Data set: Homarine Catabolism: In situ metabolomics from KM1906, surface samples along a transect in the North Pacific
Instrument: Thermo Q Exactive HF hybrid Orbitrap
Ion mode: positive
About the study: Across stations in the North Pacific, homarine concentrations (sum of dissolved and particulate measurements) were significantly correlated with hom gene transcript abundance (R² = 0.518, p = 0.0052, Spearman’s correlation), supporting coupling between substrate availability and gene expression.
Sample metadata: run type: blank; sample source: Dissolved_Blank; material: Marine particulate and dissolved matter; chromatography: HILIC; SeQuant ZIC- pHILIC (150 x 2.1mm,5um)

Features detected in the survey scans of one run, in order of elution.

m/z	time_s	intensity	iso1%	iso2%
278.202	868	1.6e4	-	-
396.395	868	1.6e4	-	-
330.954	868	1.6e4	-	-
232.114	868	1.6e4	-	-
360.181	868	1.5e4	-	-
260.001	869	6.7e4	-	-
285.964	869	5.9e4	-	-
377.882	869	5.3e4	-	-
264.884	869	4.2e4	-	-
405.913	869	2.8e4	-	-
178.986	869	2.6e4	-	-
125.096	869	2.0e4	-	-
213.278	869	1.7e4	-	-
215.961	869	1.5e4	-	-
382.837	870	9.6e4	-	-
340.865	870	5.3e4	-	-
278.862	870	4.4e4	-	-
158.912	870	3.1e4	-	-
338.924	870	3.1e4	-	-
502.786	870	2.7e4	-	-
202.144	870	1.9e4	-	-
172.097	870	1.8e4	-	-
144.934	871	3.5e4	-	-
354.026	871	1.6e4	-	-
202.997	872	2.2e4	-	-
319.879	872	2.1e4	-	-
166.050	872	1.8e4	-	-
340.348	872	1.7e4	-	-
284.870	872	7.0e4	-	-
378.905	872	5.2e4	-	-
218.975	872	5.1e4	-	-
180.894	872	2.7e4	-	-
404.819	872	2.3e4	-	-
166.916	872	2.2e4	-	-
261.143	872	2.0e4	-	-
618.804	872	1.9e4	-	-
236.985	872	1.9e4	-	-
210.196	872	1.7e4	-	-
493.900	872	1.7e4	-	-
377.909	872	1.5e4	-	-
498.855	873	6.6e4	34	-
420.877	873	5.4e4	-	-
240.956	873	4.9e4	-	-
373.950	873	3.9e4	-	-
342.900	873	3.4e4	-	-
338.885	873	2.8e4	-	-
224.979	873	2.6e4	-	-
306.852	873	1.9e4	-	-
276.975	873	1.8e4	-	-
451.927	873	1.7e4	-	-
212.212	873	1.5e4	-	-
128.082	873	1.5e4	-	-
204.913	874	5.7e4	-	-
300.928	874	4.1e4	-	-
239.922	874	3.3e4	-	-
576.832	874	2.7e4	-	-
442.860	874	2.0e4	-	-
540.826	874	1.9e4	-	-
121.101	874	1.7e4	-	-
216.159	874	1.6e4	-	-
314.147	875	1.8e4	-	-
384.403	876	2.1e4	-	-
520.837	876	2.0e4	-	-
357.098	876	1.9e4	-	-
137.096	876	1.6e4	-	-
272.143	877	1.9e4	-	-
89.060	877	1.8e4	-	-
186.952	878	2.8e4	-	-
117.102	878	2.0e4	-	-
127.087	878	1.6e4	-	-
338.870	879	2.1e4	-	-
230.916	879	1.6e4	-	-
284.294	879	1.5e4	-	-
166.064	879	1.5e4	-	-
141.113	880	4.2e4	-	-
88.022	880	1.5e4	-	-
278.903	881	8.5e4	-	-
89.108	881	5.3e4	-	-
140.959	881	4.4e4	-	-
214.984	881	2.0e4	-	-
153.127	881	1.7e4	-	-
93.070	881	1.7e4	-	-
115.050	881	1.6e4	-	-
354.099	882	4.4e4	-	-
343.154	882	1.6e4	-	-
227.267	883	2.1e4	-	-
218.936	884	6.1e4	-	-
335.978	884	2.3e4	-	-
208.934	884	2.2e4	-	-
404.859	884	2.1e4	-	-
234.133	884	2.0e4	-	-
294.952	885	4.8e4	-	-
112.095	885	1.6e4	-	-
136.076	886	1.9e4	-	-
215.164	886	1.7e4	-	-
315.920	886	1.6e4	-	-
234.918	886	4.2e4	-	-
552.871	886	3.5e4	-	-
200.968	886	1.7e4	-	-
106.972	886	1.7e4	-	-
268.893	886	1.6e4	-	-
230.175	886	1.6e4	-	-
202.922	887	5.3e4	-	-
240.918	887	2.7e4	-	-
660.816	887	1.6e4	-	-
107.967	887	1.6e4	-	-
162.929	888	6.0e4	-	-
556.842	888	1.6e4	-	-
66.034	888	1.5e4	-	-
402.885	889	4.0e4	-	-
300.885	889	3.5e4	-	-
277.098	889	1.9e4	-	-
186.944	889	1.9e4	-	-
141.047	889	1.8e4	-	-
139.075	889	1.8e4	-	-
356.880	890	3.2e4	-	-
139.988	890	2.9e4	-	-
261.121	890	2.2e4	-	-
477.869	890	1.9e4	-	-
138.091	890	1.5e4	-	-
422.869	891	4.2e4	31	-
475.893	891	3.4e4	-	-
382.877	892	6.6e4	-	-
168.946	892	5.3e4	-	-
172.097	892	1.7e4	-	-
375.938	892	1.5e4	-	-
478.865	893	5.5e4	-	-
207.018	893	2.7e4	-	-
120.972	893	2.1e4	-	-
151.097	893	1.9e4	-	-
140.107	894	1.7e4	-	-
228.105	894	1.6e4	-	-
147.080	894	1.5e4	-	-
401.887	896	5.9e4	-	-
220.925	896	3.3e4	-	-
313.996	897	3.9e4	-	-
476.891	897	2.2e4	-	-
502.882	897	1.8e4	-	-
213.278	897	1.5e4	-	-
164.930	898	2.6e4	-	-
75.094	898	1.6e4	-	-
144.927	899	6.7e4	-	-
136.950	899	2.3e4	-	-
101.079	899	1.7e4	-	-
166.064	899	1.5e4	-	-
124.041	900	2.0e4	-	-
556.842	900	1.7e4	-	-
185.154	900	1.7e4	-	-
229.199	900	1.7e4	-	-
82.053	900	1.5e4	-	-
280.162	900	1.5e4	-	-
142.948	900	4.2e4	-	-
193.002	900	2.3e4	-	-
577.871	900	1.6e4	-	-
203.956	901	3.8e4	-	-
457.880	901	2.8e4	-	-
360.180	902	1.6e4	-	-
124.039	903	1.6e4	-	-
97.051	903	1.5e4	-	-
130.061	903	1.5e4	-	-
479.863	904	2.4e4	-	-
241.059	904	2.0e4	-	-
77.039	905	4.1e4	-	-
230.248	905	1.5e4	-	-
471.936	906	1.7e4	-	-
153.127	906	1.6e4	-	-
72.045	906	1.5e4	-	-
482.836	907	1.9e4	-	-
369.135	907	1.9e4	-	-
416.861	907	1.9e4	-	-
202.180	908	1.9e4	-	-
77.039	909	3.6e4	-	-
241.003	909	1.8e4	-	-
115.050	910	2.1e4	-	-
184.889	910	1.8e4	-	-
86.097	911	1.7e4	-	-
674.855	912	2.0e4	-	-
250.051	913	2.5e4	-	-
162.907	913	1.9e4	-	-
210.196	913	1.6e4	-	-
547.915	915	2.0e4	-	-
521.876	915	1.7e4	-	-
109.065	915	1.6e4	-	-
238.034	915	3.9e4	-	-
596.878	915	3.3e4	-	-
396.395	915	1.6e4	-	-
503.864	915	1.5e4	-	-
504.861	916	3.3e4	-	-
323.910	916	2.0e4	-	-
227.269	916	1.7e4	-	-
329.280	916	1.6e4	-	-
443.898	916	1.5e4	-	-
116.082	917	1.6e4	-	-
398.913	918	3.5e4	-	-
130.967	918	2.1e4	-	-
320.969	918	2.0e4	-	-
356.279	918	1.6e4	-	-
124.041	920	1.7e4	-	-
88.087	920	1.7e4	-	-
343.918	923	1.5e4	-	-
